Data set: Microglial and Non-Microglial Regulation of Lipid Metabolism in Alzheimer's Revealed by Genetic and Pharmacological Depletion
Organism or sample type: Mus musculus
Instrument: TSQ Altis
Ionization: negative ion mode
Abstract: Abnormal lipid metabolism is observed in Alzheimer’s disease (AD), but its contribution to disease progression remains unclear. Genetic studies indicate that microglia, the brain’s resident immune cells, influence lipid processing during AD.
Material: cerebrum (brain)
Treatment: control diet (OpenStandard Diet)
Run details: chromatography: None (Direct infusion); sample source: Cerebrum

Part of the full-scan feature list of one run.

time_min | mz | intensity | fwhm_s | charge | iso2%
0.28 | 812.7 | 9.8e4 | 3 | - | -
0.28 | 878.8 | 8.1e4 | 5 | - | -
0.28 | 689.2 | 7.1e4 | 4 | - | -
0.28 | 997.7 | 6.8e4 | 4 | - | -
0.28 | 627.9 | 6.5e4 | 10 | - | -
0.28 | 799.3 | 6.4e4 | 4 | - | -
0.28 | 621.8 | 6.1e4 | 5 | - | -
0.28 | 670.7 | 5.9e4 | 9 | - | -
0.28 | 692.4 | 5.8e4 | 5 | - | -
0.28 | 884.1 | 5.6e4 | 6 | - | -
0.28 | 868.6 | 5.2e4 | 13 | - | -
0.28 | 964.6 | 5.2e4 | 4 | - | -
0.28 | 553.3 | 5.0e4 | 6 | - | -
0.28 | 978.1 | 4.9e4 | 10 | - | -
0.28 | 529.2 | 4.9e4 | 5 | - | -
0.28 | 917.9 | 4.6e4 | 8 | - | -
0.28 | 604.5 | 4.1e4 | 3 | - | -
0.28 | 970.3 | 4.0e4 | 6 | - | -
0.28 | 952.5 | 3.4e4 | 2 | - | -
0.28 | 992.1 | 2.8e4 | 5 | - | -
0.28 | 761.0 | 8.0e4 | 8 | - | -
0.28 | 785.5 | 7.6e4 | 8 | - | -
0.28 | 626.4 | 6.7e4 | 6 | - | -
0.28 | 933.7 | 6.4e4 | 3 | - | -
0.28 | 735.6 | 6.3e4 | 2 | - | -
0.28 | 755.5 | 6.3e4 | 7 | - | -
0.28 | 608.9 | 4.9e4 | 10 | - | -
0.28 | 992.5 | 4.7e4 | 5 | - | -
0.28 | 980.4 | 4.7e4 | 10 | 1 | -
0.28 | 634.6 | 4.7e4 | 3 | - | -
0.28 | 911.6 | 4.5e4 | 3 | - | -
0.28 | 894.1 | 4.0e4 | 5 | - | -
0.28 | 979.6 | 3.5e4 | 6 | - | -
0.28 | 924.0 | 2.8e4 | 3 | - | -
0.29 | 743.5 | 9.1e4 | 5 | - | -
0.29 | 673.3 | 7.4e4 | 5 | - | -
0.29 | 628.5 | 6.8e4 | 11 | - | -
0.29 | 722.2 | 6.7e4 | 5 | - | -
0.29 | 695.8 | 6.6e4 | 2 | - | -
0.29 | 640.7 | 6.5e4 | 6 | - | -
0.29 | 665.4 | 6.1e4 | 6 | - | -
0.29 | 648.8 | 5.8e4 | 9 | - | -
0.29 | 947.8 | 5.6e4 | 3 | - | -
0.29 | 913.8 | 5.1e4 | 4 | - | -
0.29 | 896.6 | 4.8e4 | 12 | - | -
0.29 | 691.5 | 4.7e4 | 9 | - | -
0.29 | 975.5 | 4.5e4 | 8 | - | -
0.29 | 509.4 | 4.5e4 | 5 | - | -
0.30 | 515.2 | 8.8e4 | 4 | - | -
0.30 | 860.8 | 8.0e4 | 5 | - | -
0.30 | 715.3 | 7.7e4 | 3 | - | -
0.30 | 677.1 | 6.9e4 | 7 | - | -
0.30 | 637.5 | 6.7e4 | 4 | - | -
0.30 | 656.6 | 6.2e4 | 7 | - | -
0.30 | 956.2 | 5.7e4 | 8 | - | -
0.30 | 713.0 | 5.4e4 | 5 | - | -
0.30 | 999.2 | 5.0e4 | 5 | - | -
0.30 | 974.7 | 3.6e4 | 4 | - | -
0.30 | 967.9 | 3.5e4 | 2 | - | -
0.30 | 878.0 | 2.6e4 | 4 | - | -
0.31 | 808.2 | 9.3e4 | 4 | - | -
0.31 | 698.6 | 8.0e4 | 5 | - | -
0.31 | 860.3 | 7.2e4 | 4 | - | -
0.31 | 676.1 | 7.0e4 | 8 | - | -
0.31 | 517.6 | 6.3e4 | 10 | - | -
0.31 | 945.7 | 6.2e4 | 5 | - | -
0.31 | 985.2 | 5.2e4 | 6 | - | -
0.31 | 984.3 | 5.0e4 | 7 | - | -
0.31 | 654.1 | 4.8e4 | 5 | - | -
0.31 | 905.9 | 4.7e4 | 6 | - | -
0.31 | 531.5 | 4.7e4 | 7 | - | -
0.31 | 898.6 | 4.6e4 | 12 | - | -
0.32 | 709.8 | 9.2e4 | 4 | - | -
0.32 | 519.7 | 8.8e4 | 8 | - | -
0.32 | 670.1 | 8.2e4 | 7 | - | -
0.32 | 575.7 | 7.9e4 | 6 | - | -
0.32 | 926.7 | 7.6e4 | 2 | - | -
0.32 | 854.4 | 7.3e4 | 3 | - | -
0.32 | 662.9 | 6.7e4 | 6 | - | -
0.32 | 995.5 | 6.7e4 | 3 | - | -
0.32 | 780.9 | 6.3e4 | 6 | - | -
0.32 | 900.0 | 5.6e4 | 7 | - | -
0.32 | 867.2 | 5.2e4 | 5 | - | -
0.32 | 935.7 | 5.1e4 | 5 | 1 | -
0.32 | 612.8 | 4.9e4 | 7 | - | -
0.32 | 734.5 | 4.4e4 | 7 | - | -
0.32 | 941.2 | 4.3e4 | 6 | - | -
0.32 | 972.8 | 3.9e4 | 8 | - | -
0.32 | 903.2 | 3.6e4 | 2 | - | -
0.32 | 977.7 | 3.4e4 | 2 | - | -
0.33 | 641.4 | 8.9e4 | 3 | - | -
0.33 | 680.0 | 8.3e4 | 6 | - | -
0.33 | 841.9 | 7.7e4 | 3 | - | -
0.33 | 851.7 | 7.5e4 | 6 | - | -
0.33 | 639.3 | 6.8e4 | 6 | - | -
0.33 | 744.0 | 6.1e4 | 5 | - | -
0.33 | 620.5 | 5.5e4 | 4 | - | -
0.33 | 802.3 | 5.0e4 | 4 | - | -
0.33 | 978.6 | 4.9e4 | 6 | - | -
0.33 | 700.8 | 4.8e4 | 4 | - | -
